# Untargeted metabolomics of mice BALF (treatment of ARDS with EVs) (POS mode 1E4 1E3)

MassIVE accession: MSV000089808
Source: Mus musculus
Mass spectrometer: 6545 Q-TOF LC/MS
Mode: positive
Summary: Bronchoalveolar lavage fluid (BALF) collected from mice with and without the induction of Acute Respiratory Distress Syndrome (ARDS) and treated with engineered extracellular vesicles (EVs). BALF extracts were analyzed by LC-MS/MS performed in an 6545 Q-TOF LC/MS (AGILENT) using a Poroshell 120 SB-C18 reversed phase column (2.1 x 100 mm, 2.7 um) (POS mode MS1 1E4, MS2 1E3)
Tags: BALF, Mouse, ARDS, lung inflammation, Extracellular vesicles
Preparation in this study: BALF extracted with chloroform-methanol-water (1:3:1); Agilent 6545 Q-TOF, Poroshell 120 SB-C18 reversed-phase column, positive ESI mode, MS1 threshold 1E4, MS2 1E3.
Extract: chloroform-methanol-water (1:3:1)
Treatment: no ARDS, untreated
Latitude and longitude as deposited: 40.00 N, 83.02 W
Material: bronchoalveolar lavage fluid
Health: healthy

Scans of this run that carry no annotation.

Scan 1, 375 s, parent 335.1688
> 84.960	5
> 114.090	7
> 115.093	15
> 139.110	4
> 169.088	6
> 172.936	6
> 189.989	4
> 198.926	7
> 200.990	6
> 202.951	9
> 203.058	4
> 229.891	7
> 232.102	7
> 248.115	5
> 249.897	6
> 252.836	5
> 263.928	11
> 266.924	5
> 266.951	6
> 268.883	4
> 271.904	9
> 284.887	4
> 284.928	6
> 294.159	6
> 298.900	6
> 303.140	100
> 318.167	4
> 335.167	97

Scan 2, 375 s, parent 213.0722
> 68.981	43
> 84.959	100
> 100.110	26
> 108.940	5
> 123.038	10
> 130.989	34
> 133.002	13
> 136.073	15
> 150.963	34
> 154.969	13
> 162.900	22
> 162.938	52
> 163.015	100
> 167.927	49
> 176.994	16
> 177.031	41
> 182.867	2
> 182.983	18
> 183.011	14
> 194.925	7

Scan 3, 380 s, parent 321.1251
> 145.016	23
> 174.878	2
> 187.027	7
> 189.043	33
> 203.058	8
> 215.059	10
> 216.916	3
> 220.884	4
> 233.069	100
> 240.957	3
> 248.909	4
> 259.084	8
> 274.881	2
> 277.095	58
> 277.880	4
> 278.101	5
> 280.039	4
> 284.870	3
> 303.141	3
> 321.125	65

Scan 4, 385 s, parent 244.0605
> 70.063	46
> 84.961	100
> 86.094	44
> 87.097	58
> 95.085	69
> 123.075	52
> 126.034	52
> 133.067	68
> 136.038	33
> 152.979	14
> 154.940	32
> 179.991	42
> 183.065	47
> 184.093	73
> 184.143	3
> 192.932	44
> 195.862	25
> 198.108	54
> 201.000	47
> 225.915	58
> 225.969	3
> 226.902	35

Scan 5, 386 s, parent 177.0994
> 84.958	23
> 85.119	2
> 112.952	2
> 114.986	9
> 120.951	2
> 130.965	25
> 131.133	2
> 131.967	6
> 140.953	8
> 142.895	6
> 144.914	9
> 144.981	64
> 145.020	2
> 145.947	2
> 148.992	4
> 149.948	15
> 149.974	2
> 158.971	2
> 177.099	100

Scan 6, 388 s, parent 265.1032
> 74.930	31
> 80.948	26
> 84.956	27
> 98.986	12
> 99.940	11
> 130.990	17
> 136.933	37
> 142.961	13
> 149.051	20
> 158.993	17
> 164.940	24
> 174.025	9
> 176.949	12
> 185.884	39
> 186.983	36
> 192.860	12
> 194.877	26
> 198.884	14
> 203.034	37
> 203.123	28
> 205.915	11
> 214.913	13
> 218.140	34
> 228.954	29
> 230.137	22
> 238.869	17
> 247.850	12
> 265.104	100

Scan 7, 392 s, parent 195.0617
> 80.955	4
> 84.959	100
> 85.029	4
> 88.977	13
> 98.973	13
> 106.034	6
> 116.986	3
> 130.945	4
> 132.954	6
> 133.022	9
> 134.940	4
> 136.043	5
> 147.022	4
> 148.960	7
> 150.869	15
> 162.939	11
> 163.014	8
> 176.952	8
> 177.031	4
> 195.061	9

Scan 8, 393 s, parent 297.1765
> 70.064	7
> 84.040	14
> 113.056	12
> 126.091	9
> 138.080	4
> 164.037	7
> 169.042	5
> 180.969	3
> 190.843	9
> 190.874	9
> 209.075	3
> 210.859	6
> 212.010	7
> 214.944	9
> 215.901	6
> 224.902	8
> 226.827	8
> 227.061	5
> 227.876	5
> 230.938	5
> 232.950	4
> 234.949	4
> 243.857	8
> 246.884	4
> 265.152	100
> 279.099	5
> 279.163	12
> 297.178	19

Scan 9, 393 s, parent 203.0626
> 82.941	5
> 137.934	6
> 152.975	3
> 164.930	4
> 166.993	8
> 170.917	6
> 170.958	4
> 170.989	32
> 184.966	4
> 185.006	100
> 193.953	5
> 203.060	63

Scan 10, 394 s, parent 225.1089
> 84.960	29
> 85.029	13
> 85.056	2
> 95.008	23
> 120.902	8
> 132.988	9
> 144.936	3
> 161.015	18
> 164.899	14
> 164.936	15
> 164.968	3
> 180.889	5
> 180.931	14
> 183.846	2
> 192.940	72
> 193.017	14
> 197.105	14
> 206.893	28
> 207.947	31
> 225.108	100

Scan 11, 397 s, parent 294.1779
> 128.985	1
> 134.025	2
> 162.039	1
> 226.882	5
> 233.861	1
> 243.895	1
> 248.899	2
> 257.872	2
> 258.931	1
> 261.905	4
> 261.942	3
> 261.981	2
> 262.010	1
> 262.877	3
> 262.916	5
> 262.940	4
> 273.088	1
> 276.032	3
> 276.856	3
> 276.891	5
> 276.954	2
> 277.124	3
> 277.142	2
> 278.202	9
> 294.176	100

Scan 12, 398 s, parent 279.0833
> 84.960	40
> 86.096	11
> 101.005	19
> 144.030	11
> 144.935	18
> 177.085	16
> 196.897	31
> 203.971	9
> 210.938	16
> 211.871	14
> 214.914	31
> 214.939	40
> 215.933	7
> 216.935	10
> 232.887	6
> 233.072	19
> 240.924	8
> 242.909	10
> 242.930	8
> 242.995	9
> 245.888	30
> 246.954	14
> 253.088	27
> 260.952	24
> 260.982	12
> 261.071	7
> 274.997	6
> 279.082	100

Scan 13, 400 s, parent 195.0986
> 62.984	3
> 84.959	100
> 84.994	2
> 88.952	7
> 92.901	4
> 98.986	7
> 101.940	5
> 116.987	4
> 118.936	2
> 119.002	11
> 124.934	6
> 130.997	5
> 133.006	2
> 136.973	14
> 142.945	5
> 144.935	4
> 146.941	4
> 147.015	5
> 148.930	5
> 148.956	16
> 150.871	4
> 162.907	3
> 162.956	5
> 162.971	4
> 163.009	6
> 176.985	3
> 177.032	6

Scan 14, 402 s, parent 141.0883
> 62.948	6
> 68.981	15
> 68.992	3
> 76.927	100
> 76.997	58
> 79.012	78
> 80.947	19
> 80.992	23
> 92.990	40
> 95.049	11
> 108.972	52
> 109.022	75
> 109.064	4

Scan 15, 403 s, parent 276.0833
> 82.050	1
> 102.053	6
> 122.117	1
> 211.914	4
> 212.830	3
> 232.892	5
> 232.912	1
> 243.866	10
> 243.899	3
> 244.010	4
> 244.916	3
> 258.060	1
> 258.854	12
> 258.923	6
> 270.189	3
> 276.083	100

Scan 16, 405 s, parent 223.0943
> 58.957	25
> 69.034	11
> 81.069	32
> 84.958	51
> 110.072	19
> 116.971	18
> 134.017	14
> 140.924	30
> 146.956	29
> 158.972	8
> 160.110	40
> 160.900	47
> 163.017	16
> 168.924	17
> 171.042	15
> 172.876	27
> 172.934	12
> 176.873	21
> 178.959	22
> 179.028	68
> 190.876	13
> 190.910	8
> 190.941	50
> 204.876	60
> 204.904	26
> 204.981	45
> 205.013	37
> 223.092	100

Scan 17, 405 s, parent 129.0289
> 55.055	4
> 56.964	8
> 79.014	2
> 84.960	27
> 85.025	2
> 92.944	3
> 96.934	7
> 97.004	24
> 100.932	45
> 101.060	8
> 102.949	1
> 109.021	8
> 129.029	100

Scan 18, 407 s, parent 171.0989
> 56.963	4
> 74.929	8
> 84.959	6
> 92.902	5
> 92.965	8
> 95.033	5
> 104.956	12
> 105.009	3
> 106.954	7
> 107.084	2
> 111.938	11
> 116.932	3
> 120.953	20
> 121.005	33
> 122.969	100
> 134.941	7
> 135.019	8
> 138.962	22
> 139.008	3
> 140.968	4
> 142.949	4
> 152.977	24
> 160.915	8
> 171.095	7

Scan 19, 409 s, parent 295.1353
> 84.044	14
> 84.958	15
> 88.020	8
> 88.037	8
> 120.082	100
> 130.050	4
> 162.039	90
> 166.089	20
> 176.057	6
> 184.861	8
> 194.859	7
> 196.093	6
> 202.946	6
> 212.946	13
> 227.027	10
> 230.955	16
> 232.133	4
> 240.930	5
> 242.923	5
> 244.916	5
> 244.971	8
> 249.116	4
> 258.877	4
> 258.948	11
> 259.020	4
> 263.131	6
> 276.920	10
> 278.099	11

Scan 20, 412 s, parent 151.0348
> 56.934	21
> 68.983	8
> 72.934	6
> 86.963	13
> 88.002	13
> 88.997	35
> 91.049	16
> 96.989	7
> 100.932	5
> 101.007	7
> 103.015	100
> 104.941	7
> 106.059	3
> 106.976	8
> 106.988	13
> 118.917	7
> 118.978	14
> 119.006	13
> 120.010	4
> 133.021	59

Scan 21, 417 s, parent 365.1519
> 142.059	1
> 145.020	1
> 145.138	1
> 152.054	1
> 189.044	9
> 201.068	1
> 215.057	1
> 225.103	1
> 229.067	1
> 233.067	12
> 245.099	1
> 259.082	7
> 277.092	7
> 283.347	2
> 286.780	1
> 296.907	1
> 296.936	1
> 297.766	1
> 301.123	1
> 303.108	1
> 306.093	2
> 310.876	1
> 321.120	14
> 333.149	2
> 347.160	1
> 361.826	1
> 365.153	100

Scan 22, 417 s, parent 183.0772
> 56.965	12
> 79.054	8
> 82.063	7
> 82.977	13
> 88.995	8
> 95.025	6
> 100.992	26
> 107.016	4
> 117.039	43
> 124.991	7
> 130.025	6
> 130.045	4
> 134.965	3
> 136.930	6
> 139.051	96
> 145.017	51
> 150.993	6
> 152.055	3
> 161.064	100
> 161.191	2
> 161.814	3
> 183.078	45

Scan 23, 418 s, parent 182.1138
> 84.960	25
> 132.030	3
> 136.931	12
> 136.958	1
> 139.956	1
> 149.006	4
> 150.035	4
> 151.913	1
> 152.038	5
> 163.996	3
> 164.053	11
> 164.948	3
> 165.048	3
> 165.966	12
> 166.016	1
> 172.972	1
> 182.114	100

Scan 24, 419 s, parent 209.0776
> 56.965	39
> 70.065	27
> 78.992	6
> 84.959	48
> 86.094	23
> 86.963	18
> 104.992	29
> 112.965	30
> 127.071	11
> 128.910	14
> 128.945	18
> 128.966	33
> 128.996	4
> 144.939	20
> 147.025	16
> 149.010	3
> 162.904	20
> 164.942	31
> 172.956	100
> 173.004	3
> 176.964	32
> 190.934	21
> 190.968	30
> 209.078	38

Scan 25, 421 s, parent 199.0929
> 56.965	30
> 84.959	16
> 85.967	27
> 96.087	14
> 106.972	25
> 120.952	100
> 122.971	32
> 123.027	18
> 124.935	25
> 130.980	28
> 135.018	11
> 136.928	11
> 138.962	11
> 138.984	17
> 138.999	12
> 144.979	17
> 148.948	30
> 150.963	55
> 151.000	13
> 166.936	9
> 166.956	74
> 167.027	17
> 170.903	12
> 170.962	23
> 178.900	15
> 180.918	10
> 180.976	27
> 199.092	18

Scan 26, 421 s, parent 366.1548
> 104.054	9
> 122.068	6
> 186.086	3
> 189.033	3
> 208.958	9
> 229.909	2
> 233.069	4
> 234.072	10
> 241.134	5
> 254.071	2
> 254.835	13
> 254.873	2
> 260.084	1
> 265.780	2
> 269.950	4
> 276.847	14
> 277.093	3
> 278.095	3
> 283.963	7
> 298.825	7
> 304.117	7
> 322.128	11
> 323.120	6
> 330.809	1
> 330.893	3
> 336.786	3
> 348.181	2
> 366.155	100

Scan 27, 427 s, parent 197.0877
> 75.094	6
> 84.957	56
> 86.963	29
> 98.984	31
> 103.015	36
> 109.074	42
> 116.929	15
> 117.030	13
> 118.920	6
> 121.002	16
> 128.983	58
> 132.898	59
> 132.922	6
> 132.978	33
> 133.023	29
> 146.932	51
> 146.957	100
> 146.998	15
> 147.040	54
> 148.967	39
> 150.943	8
> 151.034	21
> 154.080	26
> 156.032	13
> 164.947	53
> 168.048	23
> 177.049	8
> 179.113	46

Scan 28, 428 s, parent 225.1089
> 84.956	4
> 90.975	3
> 176.038	7
> 177.043	8
> 177.073	1
> 178.988	4
> 188.902	2
> 192.932	1
> 192.977	9
> 193.019	1
> 193.086	2
> 206.929	4
> 206.959	8
> 206.999	3
> 207.043	2
> 207.099	1
> 223.230	1
> 225.109	100

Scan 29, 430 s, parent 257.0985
> 64.982	2
> 197.160	3
> 206.884	1
> 220.879	3
> 222.902	11
> 224.857	2
> 224.916	6
> 224.962	5
> 225.280	1
> 239.003	5
> 239.847	1
> 239.973	2
> 240.966	1
> 257.098	100

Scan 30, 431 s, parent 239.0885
> 78.964	1
> 160.935	2
> 180.019	2
> 188.908	3
> 192.941	1
> 193.082	6
> 206.781	1
> 206.880	2
> 206.955	5
> 220.932	5
> 220.970	6
> 221.877	3
> 221.916	2
> 239.088	100

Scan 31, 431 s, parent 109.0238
> 68.981	12
> 76.926	16
> 76.952	1
> 77.979	4
> 79.013	17
> 84.959	27
> 84.995	1
> 101.987	13
> 107.009	5
> 107.024	3
> 109.023	100

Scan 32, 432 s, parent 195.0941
> 72.987	3
> 84.959	100
> 85.001	2
> 97.013	7
> 103.014	4
> 116.931	6
> 130.947	6
> 132.951	4
> 133.004	5
> 138.065	48
> 147.015	5
> 148.956	10
> 156.959	3
> 158.951	8
> 163.014	4
> 175.897	8
> 176.953	5
> 177.028	4
> 177.050	3
> 177.147	4

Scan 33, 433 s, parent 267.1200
> 60.043	8
> 74.973	7
> 121.040	5
> 123.042	10
> 136.930	2
> 150.079	9
> 165.103	16
> 173.046	12
> 179.102	22
> 180.936	3
> 190.947	5
> 191.016	11
> 191.064	10
> 192.945	5
> 196.891	4
> 199.862	8
> 202.133	3
> 203.024	3
> 209.076	86
> 209.126	2
> 212.952	6
> 216.942	52
> 220.882	14
> 234.969	3
> 248.908	7
> 249.105	5
> 252.159	13
> 267.120	100

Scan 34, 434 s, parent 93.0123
> 61.027	3
> 61.041	1
> 62.989	2
> 74.928	1
> 75.000	4
> 84.959	11
> 90.996	1
> 93.012	100

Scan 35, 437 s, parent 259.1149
> 84.958	10
> 87.015	4
> 88.074	5
> 100.930	8
> 107.048	7
> 118.917	8
> 124.988	6
> 125.053	8
> 127.004	8
> 130.991	15
> 137.056	6
> 156.134	17
> 165.053	6
> 166.866	5
> 172.967	5
> 180.882	13
> 194.932	9
> 194.986	14
> 195.066	5
> 199.027	11
> 200.929	5
> 205.085	6
> 210.924	7
> 212.884	8
> 222.955	10
> 226.979	7
> 240.994	23
> 259.116	100

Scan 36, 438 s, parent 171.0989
> 60.981	5
> 74.934	3
> 84.959	19
> 93.068	46
> 103.013	25
> 106.958	47
> 116.930	10
> 120.946	27
> 122.968	100
> 134.091	23
> 135.015	25
> 138.961	60
> 140.961	17

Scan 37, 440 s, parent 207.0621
> 57.068	81
> 61.940	7
> 74.933	99
> 74.964	3
> 84.960	59
> 85.964	60
> 115.847	13
> 123.001	13
> 124.972	52
> 126.902	29
> 126.958	68
> 126.980	6
> 136.932	48
> 142.977	10
> 144.919	59
> 144.950	56
> 156.954	35
> 156.971	43
> 161.160	4
> 163.071	15
> 165.063	38
> 174.990	87
> 207.058	100

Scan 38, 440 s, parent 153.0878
> 78.998	36
> 79.032	2
> 84.960	48
> 88.950	92
> 88.997	3
> 89.115	15
> 90.995	17
> 92.949	24
> 92.971	3
> 102.941	48
> 103.003	29
> 104.958	15
> 105.006	5
> 110.973	39
> 111.043	13
> 120.953	81
> 121.005	58
> 122.969	100
> 123.020	3
> 134.939	18
> 135.019	62
> 135.074	9
> 136.928	9
> 137.110	6
> 138.084	18

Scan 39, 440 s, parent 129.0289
> 64.084	1
> 68.981	3
> 72.935	2
> 79.014	1
> 83.087	5
> 84.959	19
> 85.030	1
> 86.094	4
> 95.004	8
> 95.040	1
> 97.004	29
> 97.043	1
> 100.934	16
> 111.025	2
> 111.080	4
> 112.971	4
> 129.029	100

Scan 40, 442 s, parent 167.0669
> 56.963	19
> 58.942	10
> 70.979	22
> 84.959	56
> 86.938	9
> 88.952	100
> 98.985	11
> 102.929	7
> 102.940	6
> 104.945	8
> 105.010	6
> 105.069	5
> 106.969	10
> 107.009	11
> 111.090	10
> 111.109	6
> 116.957	4
> 120.951	24
> 123.075	8
> 134.937	3
> 136.983	21
> 141.923	18
> 143.085	3
> 148.960	14
> 149.020	13
> 153.079	4

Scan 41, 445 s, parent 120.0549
> 50.061	1
> 69.985	5
> 85.961	8
> 87.921	6
> 87.960	7
> 88.010	1
> 88.085	1
> 88.950	5
> 89.937	2
> 91.929	3
> 91.976	3
> 101.963	8
> 101.993	1
> 102.008	3
> 102.018	4
> 102.039	8
> 103.957	9
> 120.056	100

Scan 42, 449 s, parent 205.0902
> 89.061	12
> 95.027	2
> 100.989	20
> 117.037	7
> 124.961	12
> 127.901	2
> 130.050	2
> 136.931	3
> 138.976	2
> 139.051	42
> 143.002	10
> 145.015	48
> 153.071	11
> 154.973	26
> 161.065	71
> 161.210	2
> 172.986	21
> 183.076	93
> 183.145	2
> 189.042	39
> 193.029	8
> 205.091	100

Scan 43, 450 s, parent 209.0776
> 84.956	6
> 95.105	27
> 96.985	51
> 128.965	35
> 130.942	23
> 132.970	42
> 134.999	63
> 143.968	37
> 144.981	49
> 147.018	33
> 161.039	45
> 172.952	49
> 176.960	56
> 177.005	15
> 178.031	34
> 187.074	19
> 188.979	97
> 189.021	9
> 190.935	24
> 209.077	100

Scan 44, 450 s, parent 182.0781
> 82.997	16
> 107.015	100
> 107.069	4
> 116.976	9
> 118.920	44
> 132.027	50
> 135.940	9
> 136.061	59
> 136.931	42
> 136.975	5
> 138.824	78
> 138.846	14
> 151.031	28
> 151.059	5
> 164.872	22

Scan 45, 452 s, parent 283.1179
> 89.060	19
> 111.115	37
> 123.040	6
> 133.086	5
> 144.992	13
> 147.973	13
> 152.029	26
> 152.045	9
> 153.086	5
> 163.071	15
> 170.040	38
> 182.077	17
> 189.837	19
> 192.941	6
> 194.020	25
> 204.906	7
> 206.954	7
> 208.903	20
> 214.938	21
> 218.936	7
> 232.949	12
> 235.102	18
> 250.883	21
> 255.842	20
> 264.914	10
> 265.096	15
> 265.926	13
> 283.119	100

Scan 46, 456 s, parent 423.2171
> 120.078	2
> 175.078	2
> 178.123	3
> 188.943	2
> 189.036	2
> 195.081	2
> 205.079	2
> 213.100	2
> 227.122	3
> 263.062	2
> 263.095	2
> 266.944	3
> 280.884	3
> 291.131	2
> 299.868	3
> 309.090	2
> 321.118	3
> 323.343	2
> 333.147	1
> 341.810	3
> 344.910	3
> 345.701	2
> 348.869	2
> 372.883	1
> 388.141	1
> 391.193	30
> 394.128	1
> 423.219	100

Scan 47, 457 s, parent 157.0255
> 68.974	20
> 74.939	5
> 79.052	12
> 81.068	34
> 81.102	3
> 83.049	20
> 88.953	19
> 92.900	100
> 92.945	6
> 92.975	28
> 111.073	10
> 112.988	31
> 120.965	25
> 124.042	9
> 124.937	3
> 125.007	11
> 125.029	2
> 129.915	28
> 130.065	27
> 134.973	7
> 138.914	19

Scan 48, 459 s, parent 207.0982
> 84.959	100
> 88.050	13
> 100.951	9
> 108.948	23
> 108.977	3
> 114.988	6
> 124.082	24
> 128.957	20
> 128.998	10
> 136.931	16
> 140.975	20
> 145.025	24
> 147.910	12
> 156.957	67
> 157.128	3
> 159.000	19
> 161.058	35
> 161.082	5
> 161.117	2
> 170.958	10
> 170.989	13
> 174.966	12
> 188.904	10
> 188.950	9
> 190.158	9
> 191.093	14
> 201.812	4

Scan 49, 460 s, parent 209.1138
> 66.082	2
> 72.077	16
> 84.960	96
> 85.010	9
> 88.954	17
> 111.000	14
> 127.923	12
> 132.902	5
> 132.961	5
> 146.960	20
> 146.985	3
> 156.970	8
> 163.929	4
> 167.104	17
> 170.936	37
> 170.962	4
> 172.954	30
> 176.923	29
> 176.962	21
> 180.031	6
> 181.868	11
> 190.943	25
> 191.241	2
> 203.942	29
> 203.970	3
> 209.115	100

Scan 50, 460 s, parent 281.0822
> 121.079	4
> 140.011	2
> 177.091	3
> 230.948	5
> 235.079	3
> 244.972	6
> 248.916	4
> 248.964	14
> 253.082	10
> 262.865	2
> 262.920	13
> 262.984	44
> 263.034	2
> 263.867	12
> 263.894	9
> 263.987	1
> 271.001	5
> 272.852	9
> 281.086	100

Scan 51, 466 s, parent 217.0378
> 84.956	2
> 113.063	2
> 136.982	2
> 148.977	3
> 154.966	2
> 166.987	2
> 181.007	3
> 184.905	4
> 184.936	6
> 184.980	6
> 185.005	27
> 185.054	1
> 185.077	2
> 188.964	6
> 189.901	3
> 198.930	6
> 198.989	6
> 199.023	2
> 199.127	2
> 201.010	1
> 203.005	5
> 217.038	100
